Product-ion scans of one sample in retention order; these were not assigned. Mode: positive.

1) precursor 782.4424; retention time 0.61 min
+++, above 50% of base peak | 254.8228,256.8199
++, 10-50% | 80.9473,196.8644,198.8613,258.8168,312.7813,314.7781,316.7750,372.7367,374.7325,430.6947,432.6908
+, below 10% | 370.7399

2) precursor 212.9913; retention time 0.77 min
+++, above 50% of base peak | 133.0341,151.0447
+, below 10% | 115.0364,153.0535,156.0499,169.0555,174.0609,174.9779,175.0813,176.9759,182.9898,192.9899,193.0919,201.0002

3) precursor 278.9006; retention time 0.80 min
+++, above 50% of base peak | 164.9197,251.0427,261.0865
++, 10-50% | 122.0730,191.0225,269.0547
+, below 10% | 72.0805,100.8914,154.9492,169.0477,212.0720,217.0548,228.7724,233.1216

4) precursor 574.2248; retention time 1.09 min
+++, above 50% of base peak | 222.0753,224.0911,333.1281
++, 10-50% | 238.1068,460.1707,506.1775
+, below 10% | 196.0970,210.0758,221.0918,242.1012,285.1073,415.1311,428.1412,474.1444

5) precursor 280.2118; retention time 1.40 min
+++, above 50% of base peak | 280.2129
++, 10-50% | 204.1590,262.2006
+, below 10% | 120.0803,128.1063,146.1171,160.1328,186.1484,262.0696,262.1050,262.1413

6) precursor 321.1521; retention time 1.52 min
+++, above 50% of base peak | 321.1489
+, below 10% | 130.0857,188.1277,201.0924,229.0962,259.1066,260.0905,275.1022,277.1172,285.0857,293.1107,303.0965,303.1322,304.0802

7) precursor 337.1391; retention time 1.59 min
+++, above 50% of base peak | 337.1406
++, 10-50% | 319.1294
+, below 10% | 261.1248,273.0868,275.1396,291.0981,291.1346,293.1154,293.1497,301.1184,305.1133,319.0929,319.1655,320.1140

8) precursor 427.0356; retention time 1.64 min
+++, above 50% of base peak | 269.1124,427.0346
++, 10-50% | 271.1280,299.1229
+, below 10% | 212.0544,213.0861,216.0856,241.1173,244.0806,253.1175,257.0764,283.1283,285.1073,300.1308

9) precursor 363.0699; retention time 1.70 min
+++, above 50% of base peak | 363.0685
+, below 10% | 86.0344,142.9385,243.1193,278.1124,283.1122,301.1181,304.0912,317.1128,319.1264,335.1226,345.1065,345.1440

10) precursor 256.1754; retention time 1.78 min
+++, above 50% of base peak | 238.0339
++, 10-50% | 220.0233
+, below 10% | 128.0696,156.1018,175.0249,194.0446,196.1332,210.0756,210.1126,228.0665,228.1033,238.0707,238.1032,238.1397

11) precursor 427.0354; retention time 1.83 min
+++, above 50% of base peak | 269.1124,427.0347
++, 10-50% | 271.1280,299.1229
+, below 10% | 212.0548,213.0863,241.1174,244.0810,253.1175,257.0760,270.1162,283.1283,285.1074,300.1306

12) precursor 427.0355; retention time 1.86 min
+++, above 50% of base peak | 269.1125,427.0348
++, 10-50% | 271.1281,299.1230
+, below 10% | 203.0785,212.0548,213.0864,241.1177,244.0809,253.1175,257.0762,283.1279,285.1074,300.1305

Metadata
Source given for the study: environmental samples
Instrument: LTQ Orbitrap Elite
Preparation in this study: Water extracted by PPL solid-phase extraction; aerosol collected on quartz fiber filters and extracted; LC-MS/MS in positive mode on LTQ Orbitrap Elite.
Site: Imperial Beach
Method: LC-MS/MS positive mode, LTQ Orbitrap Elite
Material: seawater or river water
Extract: PPL solid-phase extraction
Setting: surf zone
Latitude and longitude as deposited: 32.58 N, 117.13 W
Dataset: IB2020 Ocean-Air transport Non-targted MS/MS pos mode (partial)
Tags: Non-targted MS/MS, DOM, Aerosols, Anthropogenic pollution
